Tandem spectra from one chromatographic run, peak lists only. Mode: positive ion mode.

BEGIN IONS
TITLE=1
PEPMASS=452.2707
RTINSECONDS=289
215.1497 5
241.1734 6
243.1493 5
244.1454 15
282.2076 5
286.1877 6
295.2180 6
308.2231 6
314.1883 6
321.2318 8
323.2221 5
324.2247 5
328.2011 35
329.2081 10
351.2799 19
353.2545 9
361.1947 8
369.2901 9
407.2639 5
408.2946 6
409.2884 7
410.3146 10
411.3005 5
425.2814 9
426.3099 12
428.3266 100
436.2875 7
438.3071 14
END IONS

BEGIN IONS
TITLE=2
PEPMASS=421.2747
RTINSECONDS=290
109.0998 15
145.0736 11
149.0265 12
157.0767 7
170.0807 12
182.1056 7
188.1273 10
199.1231 9
201.1384 8
211.1221 16
221.1026 7
224.1340 11
232.9337 8
241.1742 12
243.1454 10
259.1780 8
260.1767 8
265.1730 11
305.2027 17
325.2614 16
337.2673 16
343.6825 10
366.2438 8
378.2866 19
379.2728 9
380.2628 9
396.3015 100
419.2816 7
END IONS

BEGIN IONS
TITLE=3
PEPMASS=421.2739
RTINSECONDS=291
114.0905 11
170.0860 12
184.0984 7
194.0831 7
198.1159 10
200.1463 7
201.1427 7
209.1146 7
210.1246 7
211.1221 12
221.1144 11
239.1680 7
265.1718 7
269.1660 9
280.1883 7
305.2198 7
307.2029 7
325.1816 7
335.2466 21
337.2649 11
361.2625 12
376.2721 8
378.2926 9
379.2795 8
383.6998 8
394.2827 16
396.2998 100
397.3063 8
END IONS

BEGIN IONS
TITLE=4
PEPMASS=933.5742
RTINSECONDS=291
370.2384 6
421.4430 5
426.3228 6
465.0417 4
477.6794 5
478.2120 4
478.3025 100
479.3079 52
480.3180 11
494.2798 4
512.3145 6
544.3931 5
570.6589 5
665.3094 5
785.2332 6
786.3600 5
857.3975 4
END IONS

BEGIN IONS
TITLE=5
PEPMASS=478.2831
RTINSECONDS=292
145.1023 48
166.0611 56
197.1091 40
211.0516 42
212.1314 40
257.0996 39
261.9954 42
282.1972 39
309.1558 49
335.2122 100
336.1694 91
336.2097 41
351.1855 89
353.2071 75
372.9467 44
377.2109 51
383.1789 49
384.1962 47
390.1945 42
393.9494 41
406.2463 54
422.2399 46
460.2972 40
461.2945 50
475.2955 66
475.7923 98
476.2202 45
476.2918 98
END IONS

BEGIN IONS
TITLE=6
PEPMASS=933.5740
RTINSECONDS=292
476.8227 4
478.3025 100
479.3044 32
480.3047 8
481.3049 5
482.2921 4
512.3060 12
END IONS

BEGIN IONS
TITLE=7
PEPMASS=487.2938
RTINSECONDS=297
109.1021 6
117.0603 7
150.0891 8
164.1073 100
165.1147 12
174.1462 6
272.1361 8
281.1618 8
314.1524 7
328.2018 9
329.2629 7
332.2240 25
339.6589 7
346.2395 22
347.2435 9
360.2192 49
361.2216 7
365.2567 9
372.1256 7
374.2350 58
375.2367 13
387.0526 7
439.3281 9
454.3052 10
460.3013 8
468.3284 8
473.3020 42
474.3149 7
END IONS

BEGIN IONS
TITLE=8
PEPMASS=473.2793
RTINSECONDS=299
102.0946 45
121.0623 72
151.0941 45
160.1549 57
164.1039 87
239.1408 48
294.1463 57
301.2367 46
308.1600 44
332.2182 64
335.2536 46
346.2119 65
346.2495 94
348.8565 44
354.1472 51
360.2179 100
360.8941 61
361.2257 46
374.2380 70
392.9003 47
409.7032 49
413.8061 46
420.1749 46
422.1449 56
443.3015 71
457.2773 53
470.2696 66
471.3009 51
END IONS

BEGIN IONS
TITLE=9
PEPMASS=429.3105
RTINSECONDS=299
59.9565 11
185.1073 9
212.1319 9
226.9621 12
227.1120 9
228.1629 10
238.1383 10
239.1808 11
242.1632 10
253.1047 11
259.1305 9
295.0959 12
295.2204 11
297.2365 9
315.2255 10
318.9145 10
322.2469 11
340.1761 10
341.2782 9
344.6800 10
363.2685 11
373.0705 10
397.2990 9
397.8149 9
398.3096 100
399.3135 19
411.3121 10
426.2116 9
END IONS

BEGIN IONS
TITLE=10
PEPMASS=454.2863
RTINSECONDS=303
187.0872 6
215.1143 15
241.1308 9
241.1710 8
244.1425 8
255.1441 6
267.1847 7
271.1421 7
292.1897 8
296.2250 7
297.1918 7
322.1923 7
328.2068 10
329.2034 10
351.2775 16
353.2574 50
354.2598 8
369.2909 8
394.2837 19
404.2769 10
405.2728 7
408.2994 7
409.2851 18
426.3112 100
427.3134 47
428.3265 66
429.3304 22
436.2920 8
END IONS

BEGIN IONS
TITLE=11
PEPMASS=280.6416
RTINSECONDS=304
109.0459 14
121.0640 100
122.0665 28
142.0455 13
147.0508 17
154.0592 16
169.0674 14
175.0769 23
183.0442 15
184.0661 16
199.1286 14
224.0689 16
225.1665 16
229.0925 13
238.0800 14
240.1029 44
241.1142 19
242.1103 15
258.1178 39
259.1019 13
262.1084 16
266.1383 14
268.1061 14
269.1266 13
272.1500 41
273.1643 14
276.1220 14
277.1653 14
END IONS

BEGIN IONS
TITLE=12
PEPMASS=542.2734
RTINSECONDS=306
96.0417 73
96.9703 88
97.9744 77
161.0598 62
199.1033 67
204.0585 92
248.1574 70
281.1520 73
282.1306 62
284.1230 60
309.9369 67
311.1433 85
320.0844 63
361.2113 62
366.2022 72
386.1872 82
414.1255 68
423.9350 100
425.2596 67
432.9313 77
434.2740 68
443.2027 62
482.2533 90
483.7885 63
487.3186 62
497.4398 62
517.3152 78
525.2667 70
END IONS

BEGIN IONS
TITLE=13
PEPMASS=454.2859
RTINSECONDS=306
214.1088 5
215.1184 9
217.1300 5
229.1677 8
240.1603 5
251.1560 5
268.1431 5
269.1607 7
273.1694 5
295.2155 6
297.1949 7
298.2084 6
309.1945 5
322.2012 5
323.2498 5
339.2816 5
351.2813 6
353.2573 57
354.2621 10
377.2600 5
408.3059 7
409.2801 5
410.2948 12
426.3105 100
427.3141 39
428.3277 23
429.3294 7
436.2935 6
END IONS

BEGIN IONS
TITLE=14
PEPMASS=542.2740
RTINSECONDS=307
164.1077 61
166.0921 71
239.1221 60
242.1381 65
274.0465 60
274.2178 71
356.2247 82
374.2472 63
380.6926 65
395.2545 61
434.2657 71
442.2397 77
457.1875 79
485.3963 58
490.2973 100
507.3154 61
513.3848 65
516.3344 81
516.8173 61
523.3210 65
528.2997 56
528.8030 66
529.2241 68
529.2561 61
539.3071 76
END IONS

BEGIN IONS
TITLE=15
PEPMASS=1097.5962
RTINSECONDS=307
526.3244 100
527.3281 33
528.3304 7
548.3064 7
594.3123 45
595.3177 13
END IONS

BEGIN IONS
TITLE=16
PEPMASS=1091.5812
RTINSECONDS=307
360.1582 9
378.1698 11
406.1646 66
407.1685 11
408.1759 4
526.3246 100
527.3277 16
542.2897 62
543.2938 21
544.2907 6
548.3031 6
560.3004 31
561.3033 14
562.3054 5
586.2805 4
588.2938 80
589.2985 30
590.3001 7
594.3114 25
1045.6240 26
1046.6293 16
1047.6307 6
END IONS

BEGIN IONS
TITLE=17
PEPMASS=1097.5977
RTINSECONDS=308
526.3253 100
527.3278 31
528.3318 6
548.3057 6
588.2948 4
594.3120 38
595.3157 19
END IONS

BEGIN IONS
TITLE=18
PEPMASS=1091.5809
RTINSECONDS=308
360.1590 10
374.2301 5
378.1684 9
406.1653 57
407.1636 12
526.3247 100
527.3262 14
542.2881 47
543.2926 14
544.3011 7
548.3073 4
560.3008 31
561.3046 20
588.2954 74
589.2961 30
590.2953 6
594.3123 28
1045.6271 22
1046.6289 17
1047.6243 10
END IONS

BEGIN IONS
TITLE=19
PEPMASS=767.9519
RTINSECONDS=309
121.0643 6
131.1208 6
164.1064 12
275.0719 7
322.2135 6
341.1937 6
355.7402 6
356.2230 6
424.2615 22
424.7632 6
425.2527 10
425.7612 6
426.2664 9
493.8111 6
514.2507 7
515.3275 83
515.5016 7
515.8286 100
516.3204 60
516.8242 26
517.3242 19
517.8267 6
519.1557 6
523.3192 24
523.8193 47
524.3229 9
526.3225 11
558.2621 7
END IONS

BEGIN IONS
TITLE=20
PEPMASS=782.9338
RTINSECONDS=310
164.1067 9
322.2124 9
346.2363 9
349.1693 11
374.2310 9
378.1190 4
379.1142 5
440.2354 23
440.7385 15
441.2412 12
442.7441 5
524.8158 5
526.8360 7
527.3270 7
527.8387 6
530.3077 10
530.8044 7
531.3015 100
531.8039 64
532.3060 36
532.8004 15
533.2996 10
534.8030 6
535.3027 5
548.3035 7
558.2628 7
566.2636 10
576.2780 8
END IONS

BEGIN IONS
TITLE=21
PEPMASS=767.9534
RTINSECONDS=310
164.1081 7
341.1825 9
343.1962 6
355.2228 6
374.2438 5
424.2607 15
425.7596 10
432.7485 6
434.7680 6
437.2738 5
515.3290 100
515.8284 63
516.3250 59
516.8328 28
517.3192 12
517.8238 8
523.1940 6
523.3157 57
523.8173 41
524.3231 13
524.8138 8
525.8238 7
526.3279 10
527.3336 10
528.2936 8
544.3243 7
546.2902 5
546.3285 5
END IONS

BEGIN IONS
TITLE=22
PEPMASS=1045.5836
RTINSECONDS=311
542.2998 100
543.3021 35
544.3010 13
END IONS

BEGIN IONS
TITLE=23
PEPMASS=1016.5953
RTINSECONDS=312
374.2326 6
510.3497 6
511.3519 4
512.3093 100
513.3129 40
514.3185 6
515.3265 46
515.8288 30
516.3213 23
516.8228 14
517.3183 4
523.3154 55
523.8162 28
524.3220 7
526.3253 26
527.3273 6
768.4921 7
END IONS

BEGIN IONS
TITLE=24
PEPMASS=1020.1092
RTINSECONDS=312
346.2374 5
374.2330 68
375.2348 10
487.3170 13
504.3421 32
505.3434 5
512.3083 16
513.3112 8
515.3254 12
515.8305 9
516.3237 14
516.8254 5
523.3169 100
523.8193 25
END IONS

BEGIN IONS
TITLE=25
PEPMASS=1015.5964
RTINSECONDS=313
164.1083 4
374.2358 5
375.2327 8
512.3099 100
513.3112 42
514.3124 7
515.3224 9
515.8287 11
516.3187 12
516.8158 6
523.3165 18
523.8172 15
524.3131 7
526.3235 30
527.3333 8
END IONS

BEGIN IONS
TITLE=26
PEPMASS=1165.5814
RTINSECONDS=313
526.3248 100
527.3283 36
528.3321 9
610.2678 4
611.2809 6
616.2954 8
662.2929 15
663.2993 7
END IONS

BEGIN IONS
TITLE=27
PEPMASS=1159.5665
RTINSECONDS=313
151.1110 6
369.2321 8
428.1364 9
429.1458 9
444.7751 8
484.1662 6
523.8445 9
526.3232 100
527.3299 14
542.2878 10
545.2899 6
564.2666 14
565.2621 13
607.2882 7
610.2771 57
610.7359 7
611.2808 22
613.2763 7
654.2631 9
656.2814 25
657.2816 8
658.2819 13
662.2881 14
662.3177 8
909.0187 7
1067.6191 12
1068.6128 8
1113.6151 9
END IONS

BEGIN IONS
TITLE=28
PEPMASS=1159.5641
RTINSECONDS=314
350.0465 10
351.0451 8
374.2337 8
406.1656 11
428.1489 21
429.1568 9
487.3141 9
523.3089 14
523.7990 8
525.3123 8
526.3254 100
527.3321 26
542.8019 9
543.2935 8
544.3052 8
548.3195 8
560.3099 10
564.2689 9
610.2794 79
611.2786 19
612.2819 8
654.2401 10
656.2842 53
657.2833 17
658.2823 11
691.3018 8
734.3455 8
1113.6127 10
END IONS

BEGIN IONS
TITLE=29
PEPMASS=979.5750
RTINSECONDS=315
474.2808 5
475.2795 5
476.2641 4
526.3235 100
527.3283 36
528.3301 11
END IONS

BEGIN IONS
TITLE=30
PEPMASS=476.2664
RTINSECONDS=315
114.0014 8
150.0903 10
162.0872 9
174.1198 11
269.1271 8
279.1702 7
283.1746 9
332.2212 10
338.1601 8
353.2637 8
360.2181 16
361.2281 8
365.2542 8
374.2344 31
375.1372 7
377.2370 8
390.1750 7
395.6899 9
409.2801 10
417.7704 10
420.7819 8
421.1902 8
424.2938 9
428.1785 8
471.3377 7
473.2104 8
473.2983 20
474.2744 100
END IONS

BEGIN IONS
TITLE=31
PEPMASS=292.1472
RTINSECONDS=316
121.0666 100
122.0697 8
156.0361 8
169.0653 13
170.0466 8
172.0651 8
184.0284 12
197.1006 9
211.0702 8
218.1565 9
223.0721 8
238.1199 8
240.0493 8
240.0995 52
258.1149 22
271.9848 9
272.1477 42
273.1545 8
273.2203 8
274.1564 9
275.0754 9
276.1245 24
280.7618 11
280.7914 16
281.1553 58
281.7784 9
282.1618 12
290.1617 61
END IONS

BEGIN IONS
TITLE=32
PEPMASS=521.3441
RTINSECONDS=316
121.0644 58
122.0684 17
164.1085 100
222.1220 17
240.1011 36
248.1581 17
258.1163 33
269.1096 17
278.1470 23
281.1479 32
303.1068 23
341.1920 30
349.2132 17
349.7053 17
350.2106 17
350.6986 21
364.2070 29
364.7050 17
374.2332 34
390.2323 39
397.7908 17
410.7711 18
416.1826 20
417.1849 21
422.2373 46
434.2056 18
440.2456 32
477.2902 24
END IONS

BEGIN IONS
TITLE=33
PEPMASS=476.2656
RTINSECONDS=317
120.0811 5
142.0859 5
150.0952 5
158.1188 4
220.0714 5
263.1339 6
290.7870 5
305.1211 4
313.1055 4
332.2257 4
357.2586 5
359.1683 5
361.2317 6
363.8793 4
369.1331 6
376.1536 5
378.1112 4
406.2382 4
406.6996 6
410.2028 5
412.2852 5
436.4543 4
442.1772 6
454.2310 7
463.7686 4
473.3003 6
474.2711 100
474.3722 6
END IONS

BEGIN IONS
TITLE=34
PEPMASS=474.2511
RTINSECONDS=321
269.2053 40
282.1974 40
289.1195 40
324.8947 44
326.2233 43
336.2194 41
346.2021 46
351.1234 58
355.3537 50
360.2143 41
376.1582 58
378.3082 40
407.7232 39
409.2275 44
420.7408 43
422.2770 39
429.2661 72
435.6975 39
436.7907 43
444.0787 48
445.0732 44
448.2698 44
453.2979 54
454.3044 57
457.3022 42
459.2838 56
463.7596 41
471.3099 100
END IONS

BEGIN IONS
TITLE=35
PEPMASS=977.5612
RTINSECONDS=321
216.2558 6
221.1293 4
350.2886 4
369.6568 4
467.7538 5
474.2747 14
475.2820 6
478.3062 7
493.0110 4
523.3093 4
523.4347 4
526.3246 100
527.3278 46
528.3336 15
540.2964 4
597.2421 5
728.3983 5
END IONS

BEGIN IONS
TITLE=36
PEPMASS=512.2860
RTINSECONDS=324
123.0696 24
144.0854 17
194.9412 19
223.1332 32
274.1486 17
277.1620 21
291.1816 20
320.1343 21
322.1957 21
340.1758 20
344.1939 66
345.1948 17
353.7912 18
368.1830 18
376.2197 32
382.1989 23
420.7042 20
425.2185 22
436.2503 24
440.7134 22
441.2674 18
453.7769 26
456.0350 17
467.2204 18
474.2685 43
509.8108 20
510.2909 100
510.4715 28
END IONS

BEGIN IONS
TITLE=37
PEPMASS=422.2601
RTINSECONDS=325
102.9448 10
145.0977 10
157.0737 10
199.1190 10
201.1368 16
204.1104 9
215.1276 12
222.1160 9
237.0830 12
239.1601 9
240.1572 9
241.1915 10
253.1361 11
281.1988 16
283.2415 10
288.1661 9
288.9267 9
326.2737 9
335.2523 12
342.3117 11
349.2539 10
367.6623 10
378.2908 19
396.3030 100
397.3083 46
398.0408 9
407.2654 10
419.7658 10
END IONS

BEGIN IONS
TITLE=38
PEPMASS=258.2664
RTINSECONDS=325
109.0976 27
125.0933 25
148.0488 23
161.1356 26
173.1273 26
180.9738 24
182.9173 24
187.0531 24
189.1656 23
192.1472 23
193.0807 28
196.1039 30
197.0273 24
197.9728 32
200.1263 29
215.1447 27
216.1266 43
218.9709 30
219.1034 37
219.9290 27
237.0212 32
241.9395 37
243.1017 26
247.9224 32
248.1481 30
249.0832 28
256.2626 100
256.2960 41
END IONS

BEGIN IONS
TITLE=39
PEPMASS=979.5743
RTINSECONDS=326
230.9270 5
338.1958 7
374.2328 5
375.2481 7
394.2848 5
397.2026 6
413.9343 5
474.2686 5
479.2589 5
519.3575 5
523.3162 5
524.8233 5
526.3248 100
527.3252 41
528.3350 18
528.3809 6
529.3237 5
531.8770 5
542.3141 5
548.3137 7
551.1040 5
609.0687 5
662.7136 6
691.9128 5
692.7244 7
778.0712 6
823.3142 5
976.5588 5
END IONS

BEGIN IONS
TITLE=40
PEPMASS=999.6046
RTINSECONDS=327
178.0648 7
313.0942 7
324.1630 6
365.2768 5
379.2412 5
472.8589 4
473.2268 5
480.0438 5
487.2388 6
490.9579 4
495.5723 5
496.3150 52
497.3120 32
520.7285 6
523.8212 6
525.2843 6
526.3238 100
527.3276 36
528.3261 15
529.3348 10
589.2968 5
610.2730 5
633.9641 4
672.2568 5
774.0192 5
777.0175 6
893.2820 6
910.1401 6
END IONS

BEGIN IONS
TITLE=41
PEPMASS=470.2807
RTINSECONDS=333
257.1638 5
285.1961 8
300.1784 4
329.2593 24
330.2632 5
355.2735 12
383.2697 5
394.2871 4
408.3006 4
424.2936 11
436.2939 5
442.3072 100
443.3113 41
444.3117 5
452.2910 17
453.2954 4
END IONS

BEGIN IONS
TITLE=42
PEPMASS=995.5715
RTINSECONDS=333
406.2618 4
496.3127 7
497.3260 5
526.3234 100
527.3289 44
528.3376 11
770.6685 4
END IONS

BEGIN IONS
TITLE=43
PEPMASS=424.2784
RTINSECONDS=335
115.9066 8
156.9346 7
185.1059 8
188.1328 16
188.8568 7
189.1431 10
195.0883 9
200.1238 7
208.1015 7
223.1283 8
250.1652 7
252.1837 8
280.1749 8
285.1569 7
292.1864 8
298.2249 8
305.2032 8
306.2096 8
335.2473 16
337.2592 9
359.2582 8
366.2095 7
380.2803 9
396.3004 100
396.3904 8
397.3019 21
398.3206 12
406.3026 9
END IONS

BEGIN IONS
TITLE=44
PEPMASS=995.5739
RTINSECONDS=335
110.0101 7
263.1467 6
265.1488 6
288.9163 5
305.1901 6
332.2172 5
348.2502 6
374.2392 5
390.2414 6
399.2325 7
462.8383 6
470.3137 6
488.3072 5
490.2000 5
496.3291 10
513.2980 6
520.7969 5
526.3231 100
527.3271 34
528.3323 14
543.3303 5
647.2720 5
722.3840 5
750.4493 5
774.2577 6
908.1785 5
919.0722 5
974.1921 5
END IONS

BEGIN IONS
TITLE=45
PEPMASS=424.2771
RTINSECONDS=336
140.0670 9
145.0888 12
156.0665 12
161.1079 8
171.0944 8
184.1144 10
189.1166 9
198.1242 9
199.1115 8
201.1366 14
217.1227 9
226.1527 11
238.1441 9
260.1881 9
263.1562 9
273.1639 8
278.1713 9
335.2535 9
355.8825 9
358.1123 9
379.3061 9
380.2933 9
389.1137 10
389.3100 10
396.3007 100
397.3058 40
406.2996 9
421.2880 9
END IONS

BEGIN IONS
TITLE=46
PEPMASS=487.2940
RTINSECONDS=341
104.9044 8
127.1069 8
149.0853 13
163.1019 14
164.1050 63
165.1078 15
250.0830 10
312.7314 8
329.2567 8
332.2229 10
346.2351 31
347.2431 10
360.2181 24
361.2182 7
362.2288 7
365.2582 18
366.2647 9
374.2314 100
375.2353 24
376.2367 12
378.6948 7
382.2482 7
408.8686 7
443.2270 7
445.1018 9
484.7964 7
485.2915 7
485.3234 10
END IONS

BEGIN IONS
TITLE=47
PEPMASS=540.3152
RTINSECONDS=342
114.0521 61
114.9614 74
122.0537 74
180.0754 63
213.0568 80
242.1098 66
245.0636 76
274.0723 79
305.1055 64
317.0646 63
337.1537 71
358.2107 99
375.1479 81
375.2535 100
391.2355 74
394.8581 69
405.1628 73
413.2585 66
431.2137 61
436.3326 73
486.0795 69
489.4991 80
492.8688 79
512.3292 60
517.1965 60
523.2881 66
533.2549 61
537.2538 76
END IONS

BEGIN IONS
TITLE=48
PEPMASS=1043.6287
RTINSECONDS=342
158.9678 6
327.1255 6
344.1988 6
379.1496 6
396.2117 5
426.3716 6
496.3298 6
520.0245 5
521.7369 7
526.3228 100
527.3223 31
539.3326 6
540.3384 52
541.1377 6
541.3383 37
542.2968 32
543.2962 12
544.2800 6
562.2921 8
606.3019 7
744.0998 5
789.4482 5
792.4370 6
805.4478 5
810.2104 6
814.2089 6
887.1005 6
942.4214 5
END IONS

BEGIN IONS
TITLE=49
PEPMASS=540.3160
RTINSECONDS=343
122.0581 52
150.9690 48
158.0734 58
207.1264 48
208.1042 49
218.1443 46
236.1023 58
258.0992 46
291.3466 52
328.1740 58
368.2113 53
372.2166 47
390.2371 90
395.4873 54
398.2148 45
424.2141 48
458.2720 49
472.9108 45
488.1880 46
489.4861 85
493.2888 52
506.3111 44
510.8799 44
523.2382 71
526.3246 49
537.2595 46
538.2650 100
538.8118 53
END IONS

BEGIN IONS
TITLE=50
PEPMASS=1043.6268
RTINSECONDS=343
235.1317 6
243.1546 6
269.1756 6
279.9449 6
373.2040 5
435.1696 5
449.6691 6
526.3280 73
527.3269 57
528.3316 10
530.0018 5
530.4692 5
540.3411 100
540.8417 5
541.3409 18
542.3046 20
542.3425 21
543.2603 7
543.3039 11
543.3608 5
562.2842 5
613.0341 6
633.2125 5
650.2014 6
790.1084 5
896.6457 6
912.4709 5
1021.3984 5
END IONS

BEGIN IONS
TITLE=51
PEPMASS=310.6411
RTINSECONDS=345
121.0636 100
123.0717 22
156.9919 26
158.0460 19
159.1153 23
170.1949 21
183.0457 24
226.1289 24
228.0843 20
231.1239 27
235.1278 19
240.1031 43
247.1744 19
249.1526 24
272.1532 65
280.1062 22
280.1383 28
280.7021 21
281.0350 19
281.1576 60
287.1499 28
288.1523 19
290.1632 97
290.8884 24
297.1604 23
299.1672 23
308.2642 20
309.1251 22
END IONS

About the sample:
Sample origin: Cyanobacteria
Acquired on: maXis
Preparation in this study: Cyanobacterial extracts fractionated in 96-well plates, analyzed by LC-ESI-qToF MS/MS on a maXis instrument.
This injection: method: LC-ESI-qToF MS/MS, maXis
Title: Cyanobacteria
